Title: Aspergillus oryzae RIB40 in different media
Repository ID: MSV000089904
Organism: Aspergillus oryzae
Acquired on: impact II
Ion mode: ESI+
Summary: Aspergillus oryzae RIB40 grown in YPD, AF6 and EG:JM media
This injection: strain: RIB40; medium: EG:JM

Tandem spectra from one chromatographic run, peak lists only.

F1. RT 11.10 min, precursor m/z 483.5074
-----
[133.0808, 648]
[155.1018, 217]
[177.1082, 572]
[184.1296, 287]
[239.1459, 271]
[245.2240, 220]
[256.2614, 423]
[263.2347, 346]
[277.2145, 539]
[283.1731, 651]
[480.4530, 213]
[480.5158, 9999]
[481.5196, 4118]
[483.5075, 7319]
-----

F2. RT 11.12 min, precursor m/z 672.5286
-----
[133.0809, 9623]
[177.1079, 9999]
[194.1115, 2135]
[220.1272, 3217]
[221.1352, 2212]
[280.2621, 2671]
[302.2444, 7558]
[318.2397, 8085]
[332.2186, 2052]
[334.2345, 3479]
[350.2300, 2761]
[364.2444, 2927]
[366.2616, 5312]
[459.2814, 4050]
-----

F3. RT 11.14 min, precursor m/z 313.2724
-----
[121.0962, 678]
[133.0962, 1020]
[147.1118, 728]
[155.1025, 932]
[163.1071, 805]
[165.1234, 876]
[169.1169, 1001]
[179.1381, 1047]
[247.2035, 3838]
[255.2293, 2149]
[256.2616, 9999]
[257.2646, 2610]
[275.1992, 929]
[293.2089, 926]
-----

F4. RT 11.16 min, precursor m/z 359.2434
-----
[241.0191, 5288]
[256.2616, 9999]
[261.2195, 2423]
[275.1985, 2602]
[277.2138, 2405]
[279.2303, 3393]
[293.2099, 3049]
[310.3094, 3261]
[316.2242, 5078]
[318.2398, 9398]
[321.3143, 2673]
[338.3409, 7031]
[355.2811, 4406]
[356.2844, 2225]
-----

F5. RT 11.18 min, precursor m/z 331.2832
-----
[121.0960, 3928]
[133.0958, 3855]
[135.1115, 4792]
[155.1020, 3855]
[163.1434, 3247]
[165.1230, 4350]
[179.1389, 5380]
[206.1104, 4453]
[220.1281, 9999]
[240.2654, 6513]
[247.2023, 3293]
[254.8656, 3413]
[256.2606, 6440]
[282.2775, 3266]
-----

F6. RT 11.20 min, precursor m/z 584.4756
-----
[133.0806, 9706]
[134.0851, 1114]
[172.1288, 1076]
[177.1081, 9999]
[178.1117, 1020]
[221.1357, 1914]
[239.1460, 883]
[256.2617, 2805]
[283.1735, 2236]
[290.2078, 1376]
[318.2398, 2717]
[327.2000, 2167]
[371.2278, 7509]
[372.2307, 1318]
-----

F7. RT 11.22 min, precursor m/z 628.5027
-----
[133.0805, 2064]
[177.1082, 2624]
[195.1342, 1440]
[221.1344, 510]
[263.2342, 633]
[277.2145, 653]
[279.2304, 820]
[280.2614, 528]
[318.2393, 9999]
[319.2424, 1647]
[332.2180, 660]
[334.2348, 1429]
[336.2509, 1210]
[415.2541, 1103]
-----

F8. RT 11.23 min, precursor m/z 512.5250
-----
[133.0803, 334]
[177.1086, 269]
[255.2297, 515]
[256.2613, 9999]
[257.2644, 1905]
[258.2679, 260]
[268.2982, 557]
[269.3012, 1227]
[270.3047, 821]
[280.2628, 325]
[327.2009, 237]
[508.5460, 8583]
[509.5503, 6074]
[510.5547, 1360]
-----

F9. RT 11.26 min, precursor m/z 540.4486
-----
[133.0809, 9999]
[177.1078, 8539]
[210.1074, 1313]
[221.1343, 1251]
[239.1464, 2204]
[256.2617, 9091]
[257.2649, 1769]
[280.2619, 1411]
[282.2775, 6806]
[283.1732, 3459]
[283.2807, 1488]
[284.2920, 1348]
[327.2006, 9467]
[328.2042, 1693]
-----

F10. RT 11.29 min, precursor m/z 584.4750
-----
[133.0807, 4731]
[177.1077, 4357]
[256.2613, 9999]
[257.2638, 1559]
[282.2774, 1461]
[283.1730, 1301]
[288.2514, 1864]
[290.2068, 934]
[311.2946, 964]
[313.2749, 1485]
[326.3045, 1334]
[327.1991, 1295]
[371.2270, 3469]
[544.5081, 2140]
-----

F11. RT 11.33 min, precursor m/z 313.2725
-----
[135.1117, 2580]
[145.0964, 1860]
[147.1117, 1975]
[149.0915, 1876]
[151.1064, 2676]
[155.1020, 2988]
[165.1230, 2612]
[169.1177, 2527]
[179.1395, 2464]
[247.2032, 9999]
[248.2076, 2221]
[255.2296, 8339]
[256.2619, 6767]
[275.2003, 2152]
-----

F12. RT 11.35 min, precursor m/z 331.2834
-----
[142.9834, 4270]
[155.1017, 3554]
[165.1230, 2861]
[170.0068, 4348]
[171.0145, 4980]
[184.0223, 7968]
[185.0303, 2727]
[186.0193, 2766]
[198.0383, 4069]
[206.1130, 3047]
[220.1276, 9999]
[240.2659, 2622]
[277.2141, 2656]
[282.2759, 2544]
-----

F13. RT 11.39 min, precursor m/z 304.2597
-----
[137.0918, 1742]
[145.0966, 2575]
[151.1060, 1595]
[163.0708, 1766]
[164.8691, 1914]
[171.0099, 1533]
[179.1027, 1889]
[183.9973, 2098]
[206.1098, 1963]
[212.2335, 9999]
[220.1280, 2612]
[245.1852, 1804]
[268.2603, 2639]
[302.2691, 1950]
-----

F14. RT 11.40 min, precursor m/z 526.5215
-----
[133.0807, 309]
[242.2457, 177]
[255.2292, 215]
[268.2985, 207]
[270.2776, 8568]
[271.2809, 1538]
[283.2619, 7621]
[284.2650, 1671]
[288.2878, 391]
[298.3098, 284]
[327.1996, 203]
[506.5316, 440]
[507.5357, 235]
[526.5222, 9999]
-----

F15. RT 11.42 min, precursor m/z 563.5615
-----
[135.1118, 232]
[149.1277, 331]
[163.1439, 320]
[170.1497, 209]
[177.1596, 240]
[191.1755, 212]
[212.1975, 265]
[247.2396, 2561]
[248.2432, 539]
[265.2508, 2607]
[266.2542, 542]
[282.2777, 9999]
[283.2809, 1916]
[284.2913, 454]
-----

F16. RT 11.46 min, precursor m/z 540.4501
-----
[133.0805, 1799]
[177.1083, 1327]
[241.2142, 627]
[247.2399, 810]
[256.2613, 9999]
[257.2647, 2265]
[265.2503, 578]
[280.2621, 598]
[282.2776, 5009]
[283.2614, 5112]
[284.2612, 696]
[284.2913, 685]
[326.3045, 581]
[327.2002, 994]
-----

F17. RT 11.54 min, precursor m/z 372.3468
-----
[268.2615, 1025]
[283.2613, 2710]
[311.2928, 9726]
[312.2964, 2673]
[324.3250, 3520]
[325.3287, 914]
[354.3366, 3335]
[355.3401, 762]
[368.3892, 812]
[368.4245, 4816]
[369.2975, 9999]
[369.3908, 649]
[369.4283, 2851]
[370.3008, 2230]
-----

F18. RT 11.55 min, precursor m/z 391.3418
-----
[114.0866, 2663]
[133.0809, 8066]
[149.0177, 5390]
[156.1334, 8276]
[158.1491, 9999]
[195.1181, 6567]
[256.2613, 4028]
[268.2603, 2292]
[269.2456, 2403]
[283.2614, 2342]
[296.3299, 2986]
[352.3930, 3098]
[388.3944, 4560]
[389.2528, 2949]
-----

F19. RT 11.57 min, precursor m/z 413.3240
-----
[118.0813, 124]
[155.9898, 157]
[156.1336, 1038]
[170.0065, 261]
[172.0023, 116]
[172.1649, 233]
[174.1443, 360]
[184.0225, 431]
[186.0182, 116]
[198.0385, 283]
[270.2402, 182]
[410.4358, 199]
[411.3047, 198]
[413.3244, 9999]
-----

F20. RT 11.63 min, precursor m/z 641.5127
-----
[152.1021, 1559]
[155.1019, 4531]
[170.1132, 3525]
[172.1292, 2489]
[220.1279, 1721]
[245.2240, 7685]
[263.2348, 9999]
[264.2382, 2248]
[279.2299, 2688]
[280.2618, 9818]
[281.2654, 2074]
[283.2617, 3264]
[311.2935, 2412]
[318.2392, 7035]
-----

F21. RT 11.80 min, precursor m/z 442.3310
-----
[133.0814, 1819]
[155.1018, 1991]
[156.1337, 7978]
[184.1653, 3835]
[186.1453, 1539]
[200.1965, 1356]
[239.1440, 1345]
[263.2358, 1662]
[270.2421, 1727]
[283.2615, 1398]
[352.6780, 9999]
[353.1804, 4665]
[353.6773, 4431]
[354.1767, 2676]
-----

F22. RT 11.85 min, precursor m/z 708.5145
-----
[194.1117, 236]
[291.2303, 397]
[366.2609, 757]
[495.2675, 3640]
[496.2712, 1115]
[551.3309, 9237]
[552.3344, 3354]
[553.3370, 692]
[607.3937, 9999]
[608.3972, 3816]
[609.4005, 907]
[663.4566, 4382]
[664.4597, 1822]
[665.4632, 420]
-----

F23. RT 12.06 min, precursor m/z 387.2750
-----
[184.1652, 438]
[241.0193, 428]
[282.2774, 560]
[303.3034, 1899]
[304.3068, 455]
[321.3143, 3503]
[322.3172, 720]
[338.3413, 9999]
[339.3448, 2610]
[340.3474, 448]
[383.3135, 684]
[383.3708, 468]
[384.3165, 596]
[385.2929, 8598]
-----

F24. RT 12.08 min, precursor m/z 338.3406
-----
[121.0965, 3010]
[135.1113, 3813]
[154.1176, 2304]
[167.9877, 1708]
[206.1114, 1969]
[220.1279, 9999]
[233.2225, 1977]
[240.2299, 1940]
[261.2191, 2729]
[278.2470, 2411]
[280.2622, 2228]
[295.2723, 2015]
[297.2900, 1974]
[336.2492, 2907]
-----

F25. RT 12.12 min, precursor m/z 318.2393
-----
[121.0970, 1047]
[123.1120, 851]
[133.0955, 1344]
[149.1266, 1080]
[161.1270, 945]
[203.1395, 868]
[219.1715, 2261]
[255.2294, 9999]
[256.2327, 1919]
[256.2619, 4870]
[257.2621, 896]
[302.2451, 835]
[315.1769, 1935]
[318.2389, 4489]
-----

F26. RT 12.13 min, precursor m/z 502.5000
-----
[239.2341, 776]
[256.2612, 870]
[264.2666, 361]
[266.2823, 2612]
[267.2857, 464]
[268.2980, 9999]
[269.3015, 937]
[366.3728, 133]
[380.3889, 164]
[394.4048, 182]
[408.4205, 213]
[422.4367, 185]
[436.4522, 137]
[500.4849, 158]
-----

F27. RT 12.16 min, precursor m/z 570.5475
-----
[241.0190, 115]
[283.2616, 9481]
[284.2650, 1859]
[284.2930, 705]
[285.2686, 185]
[285.2965, 166]
[311.2934, 9999]
[312.2968, 2080]
[313.2996, 258]
[341.3044, 346]
[433.2471, 277]
[434.2493, 116]
[435.2430, 167]
[570.5485, 1537]
-----

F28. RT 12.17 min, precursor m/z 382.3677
-----
[144.1334, 9999]
[145.1368, 942]
[190.0822, 767]
[190.1548, 285]
[208.9917, 297]
[256.2618, 1273]
[257.2650, 304]
[308.2011, 226]
[324.3259, 419]
[338.3404, 328]
[341.1971, 271]
[341.3056, 182]
[342.2037, 299]
[382.3682, 4326]
-----

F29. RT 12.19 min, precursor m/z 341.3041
-----
[121.0962, 1804]
[125.0907, 1187]
[133.0955, 1044]
[135.1118, 2106]
[147.1123, 1556]
[155.1020, 2098]
[163.1434, 1177]
[240.2293, 1899]
[245.2239, 1126]
[261.2183, 1169]
[280.2620, 1167]
[283.2621, 2416]
[284.2930, 9999]
[285.2966, 2285]
-----

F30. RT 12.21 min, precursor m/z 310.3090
-----
[121.0963, 5429]
[125.0906, 2946]
[135.1116, 8368]
[139.1065, 3559]
[149.1275, 6093]
[163.1436, 3178]
[177.1599, 2069]
[247.2031, 5786]
[268.2980, 9999]
[269.3012, 1861]
[270.2771, 1848]
[292.2985, 2483]
[293.2827, 2036]
[310.3096, 2671]
-----

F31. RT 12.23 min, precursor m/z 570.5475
-----
[133.0807, 111]
[256.2611, 122]
[266.2825, 104]
[283.2617, 9926]
[284.2650, 1993]
[284.2924, 303]
[285.2681, 192]
[311.2934, 9999]
[312.2969, 2151]
[313.3002, 237]
[341.3042, 126]
[522.5264, 107]
[570.5483, 1660]
-----

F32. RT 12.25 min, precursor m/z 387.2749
-----
[241.0193, 573]
[280.2626, 502]
[282.2784, 403]
[303.3033, 635]
[321.3145, 1079]
[324.3262, 352]
[338.3413, 3039]
[339.3443, 748]
[341.1976, 513]
[341.3042, 948]
[383.3724, 1000]
[384.3767, 397]
[385.2929, 9999]
[387.2706, 352]
-----

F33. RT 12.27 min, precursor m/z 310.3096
-----
[121.0967, 4702]
[133.0962, 2009]
[135.1117, 6288]
[145.0964, 1944]
[147.1119, 2033]
[149.0911, 2785]
[149.1284, 4763]
[163.1436, 2374]
[165.1230, 2434]
[179.1394, 2527]
[247.2031, 9999]
[248.2069, 2359]
[268.2986, 7240]
[270.2778, 3401]
-----

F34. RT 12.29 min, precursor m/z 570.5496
-----
[133.0812, 206]
[177.1084, 228]
[266.2825, 217]
[282.2776, 187]
[283.2617, 9843]
[284.2650, 1968]
[284.2930, 412]
[285.2674, 175]
[311.2937, 9999]
[312.2972, 1893]
[313.2998, 253]
[504.5169, 128]
[522.5265, 141]
[570.5492, 1484]
-----

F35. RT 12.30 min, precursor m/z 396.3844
-----
[123.1117, 178]
[156.1337, 3943]
[157.1370, 394]
[158.1493, 9999]
[158.1855, 176]
[159.1527, 878]
[228.2298, 276]
[239.2347, 188]
[256.2613, 5713]
[257.2647, 874]
[311.2935, 626]
[393.2106, 447]
[394.3681, 272]
[396.3841, 2642]
-----

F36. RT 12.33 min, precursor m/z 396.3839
-----
[138.1222, 186]
[156.1336, 3085]
[157.1371, 312]
[158.1493, 9999]
[158.1858, 159]
[159.1526, 1047]
[228.2289, 271]
[239.2349, 168]
[256.2613, 5803]
[257.2646, 1077]
[311.2929, 389]
[393.2100, 298]
[394.3683, 192]
[396.3842, 2635]
-----

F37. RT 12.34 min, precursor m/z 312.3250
-----
[121.0962, 1493]
[123.1117, 947]
[135.1118, 1548]
[149.1279, 1317]
[155.1018, 1053]
[165.1231, 1285]
[179.1386, 1256]
[247.2033, 4033]
[255.2292, 1516]
[256.2610, 1820]
[268.2992, 1216]
[270.2777, 1088]
[310.3088, 1173]
[312.3254, 9999]
-----

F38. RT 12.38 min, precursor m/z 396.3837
-----
[123.1116, 145]
[156.1337, 614]
[158.1494, 9999]
[159.1529, 946]
[228.2293, 134]
[256.2615, 3549]
[257.2647, 644]
[311.2935, 116]
[396.3842, 2750]
-----

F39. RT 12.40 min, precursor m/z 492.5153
-----
[210.1064, 241]
[225.2183, 282]
[239.2343, 495]
[242.2452, 282]
[242.2818, 555]
[254.2821, 7089]
[255.2853, 1332]
[256.2617, 908]
[268.2981, 4052]
[269.3018, 680]
[283.1734, 280]
[369.1027, 292]
[478.4997, 428]
[492.5161, 9999]
-----

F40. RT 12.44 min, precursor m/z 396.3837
-----
[123.1117, 129]
[156.1337, 533]
[158.1494, 9999]
[159.1528, 1002]
[228.2296, 141]
[256.2614, 3415]
[257.2646, 551]
[311.2935, 137]
[393.2090, 129]
[396.3844, 2785]
-----

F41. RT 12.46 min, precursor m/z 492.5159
-----
[210.1062, 175]
[225.2184, 249]
[239.2342, 497]
[242.2452, 300]
[242.2817, 480]
[254.2821, 7597]
[255.2854, 1285]
[256.2613, 791]
[268.2981, 3652]
[269.3014, 750]
[283.1737, 185]
[478.5006, 393]
[489.3669, 174]
[492.5160, 9999]
-----

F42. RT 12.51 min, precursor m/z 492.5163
-----
[210.1063, 206]
[225.2185, 250]
[239.2342, 493]
[242.2456, 218]
[242.2819, 322]
[254.2823, 8036]
[255.2854, 1457]
[256.2617, 832]
[268.2982, 3278]
[269.3017, 677]
[283.1732, 186]
[331.1774, 245]
[478.5002, 307]
[492.5159, 9999]
-----

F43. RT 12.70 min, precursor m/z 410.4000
-----
[128.1380, 205]
[133.0808, 241]
[156.1337, 2035]
[170.1495, 464]
[172.1654, 9999]
[173.1687, 1097]
[174.1445, 1479]
[195.1187, 353]
[239.2347, 164]
[256.2615, 596]
[257.2663, 178]
[366.3734, 479]
[394.3683, 159]
[410.4006, 1431]
-----

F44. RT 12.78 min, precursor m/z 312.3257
-----
[135.1109, 708]
[145.0956, 787]
[147.1118, 644]
[155.1019, 662]
[165.1228, 813]
[169.1181, 729]
[247.2032, 3100]
[248.2059, 749]
[255.2315, 929]
[256.2620, 763]
[268.2983, 735]
[275.1985, 734]
[293.2094, 683]
[312.3252, 9999]
-----

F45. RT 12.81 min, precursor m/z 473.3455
-----
[228.2285, 334]
[238.2502, 1357]
[239.2342, 630]
[240.2659, 9999]
[256.2614, 1280]
[266.2831, 257]
[268.2982, 2912]
[270.2417, 306]
[291.1128, 245]
[347.1768, 643]
[471.2946, 363]
[471.3310, 1155]
[471.3667, 465]
[473.3468, 8788]
-----

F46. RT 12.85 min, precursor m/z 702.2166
-----
[133.0799, 1155]
[177.1080, 1319]
[223.0607, 3527]
[266.9974, 1463]
[281.0502, 2790]
[291.2304, 1545]
[341.0182, 4155]
[342.0176, 1249]
[355.0697, 9999]
[356.0699, 3386]
[357.0676, 2272]
[359.0285, 1412]
[371.1004, 1423]
[429.0905, 1835]
-----

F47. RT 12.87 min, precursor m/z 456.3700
-----
[172.0921, 120]
[195.1186, 100]
[235.0493, 276]
[256.2615, 878]
[257.2646, 278]
[291.1129, 856]
[298.2740, 118]
[311.2935, 610]
[347.1767, 688]
[348.1817, 135]
[438.3592, 108]
[452.4845, 9999]
[453.4876, 6474]
[454.4904, 1220]
-----

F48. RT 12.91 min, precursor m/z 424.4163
-----
[133.0807, 331]
[170.0065, 195]
[177.1074, 124]
[184.0224, 137]
[184.1661, 374]
[184.2027, 197]
[186.1813, 9999]
[187.1848, 1384]
[195.1186, 124]
[239.1468, 175]
[256.2614, 1359]
[257.2647, 216]
[341.2658, 517]
[424.4164, 1095]
-----

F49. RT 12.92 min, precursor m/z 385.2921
-----
[122.0913, 173]
[144.1336, 269]
[170.0069, 283]
[184.0224, 165]
[190.0817, 470]
[191.0853, 169]
[256.2615, 150]
[296.3309, 191]
[324.3262, 292]
[382.4026, 241]
[383.2403, 159]
[383.2755, 213]
[383.3130, 270]
[385.2926, 9999]
-----

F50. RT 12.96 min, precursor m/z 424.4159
-----
[130.1536, 359]
[133.0805, 887]
[184.0218, 562]
[184.1664, 697]
[186.0177, 395]
[186.1810, 9999]
[187.1846, 1470]
[195.1196, 804]
[239.1460, 754]
[256.2612, 2827]
[257.2651, 382]
[341.2655, 668]
[421.2039, 325]
[424.4159, 993]
-----

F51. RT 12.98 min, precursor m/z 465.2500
-----
[170.1137, 433]
[177.1076, 701]
[188.1239, 535]
[239.1458, 2368]
[280.2616, 461]
[283.1732, 9999]
[284.1776, 1268]
[296.2567, 485]
[385.2925, 4365]
[386.2965, 1027]
[451.3644, 3361]
[452.3674, 721]
[462.4682, 573]
[463.3036, 1645]
-----

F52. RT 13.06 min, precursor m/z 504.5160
-----
[239.2343, 706]
[256.2614, 785]
[257.2650, 131]
[264.2670, 139]
[266.2826, 1721]
[267.2860, 331]
[268.2980, 9999]
[269.3016, 1734]
[270.3062, 128]
[380.3891, 125]
[394.4050, 138]
[408.4207, 140]
[422.4368, 135]
[504.5163, 480]
-----

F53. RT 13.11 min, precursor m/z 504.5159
-----
[239.2344, 834]
[256.2615, 974]
[257.2648, 167]
[264.2671, 263]
[266.2826, 3669]
[267.2860, 707]
[268.2982, 9999]
[269.3018, 1741]
[270.3060, 145]
[380.3892, 172]
[394.4051, 190]
[408.4213, 192]
[422.4370, 181]
[504.5164, 1024]
-----

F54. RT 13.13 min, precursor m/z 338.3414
-----
[121.0962, 6362]
[125.0914, 3078]
[135.1114, 9999]
[149.0920, 3501]
[149.1274, 4462]
[153.1227, 5620]
[169.1170, 4245]
[220.1273, 7035]
[261.2201, 4462]
[278.2468, 3466]
[279.2303, 3466]
[296.2935, 3696]
[296.3306, 5595]
[336.2512, 8422]
-----

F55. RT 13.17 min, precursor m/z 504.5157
-----
[239.2343, 854]
[256.2614, 1013]
[257.2649, 165]
[264.2668, 355]
[266.2825, 4282]
[267.2859, 790]
[268.2981, 9999]
[269.3016, 1775]
[366.3730, 149]
[380.3891, 192]
[394.4051, 202]
[408.4210, 206]
[422.4367, 196]
[504.5163, 1127]
-----

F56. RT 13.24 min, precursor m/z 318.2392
-----
[155.9908, 2176]
[164.1396, 2911]
[170.0076, 3637]
[183.9975, 2421]
[212.0553, 2394]
[219.1705, 2968]
[226.0473, 2412]
[226.0706, 2242]
[255.2306, 8361]
[310.1825, 2185]
[315.1767, 9070]
[315.2104, 2328]
[316.2079, 2328]
[318.2401, 9999]
-----

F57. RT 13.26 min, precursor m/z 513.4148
-----
[133.0808, 936]
[177.1085, 727]
[269.3007, 917]
[270.3053, 815]
[271.3084, 429]
[280.2616, 390]
[283.1734, 482]
[327.2013, 506]
[341.3052, 724]
[347.1770, 570]
[509.5461, 3589]
[510.5501, 1180]
[511.4010, 402]
[513.4152, 9999]
-----

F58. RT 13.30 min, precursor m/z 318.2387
-----
[170.0069, 1836]
[171.0138, 2791]
[183.9966, 2809]
[184.0233, 2195]
[213.0623, 2185]
[219.1715, 2799]
[226.0453, 2028]
[226.0695, 2433]
[226.2135, 1864]
[227.0786, 2083]
[255.2296, 9109]
[256.2332, 3847]
[315.1761, 7152]
[318.2388, 9999]
-----

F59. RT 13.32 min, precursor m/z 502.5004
-----
[239.2342, 833]
[256.2613, 956]
[264.2668, 608]
[265.2700, 115]
[266.2825, 3166]
[267.2859, 577]
[268.2981, 9999]
[269.3016, 950]
[366.3728, 147]
[380.3890, 196]
[394.4050, 204]
[408.4205, 199]
[422.4365, 198]
[436.4529, 129]
-----

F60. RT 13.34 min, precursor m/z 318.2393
-----
[155.9904, 3036]
[158.0053, 2098]
[170.0077, 1948]
[171.0148, 1800]
[183.9972, 2662]
[185.0303, 1609]
[212.0551, 1800]
[213.0613, 1666]
[219.1712, 3067]
[255.2299, 8334]
[256.2345, 2454]
[256.2610, 1650]
[315.1779, 6824]
[318.2399, 9999]
-----
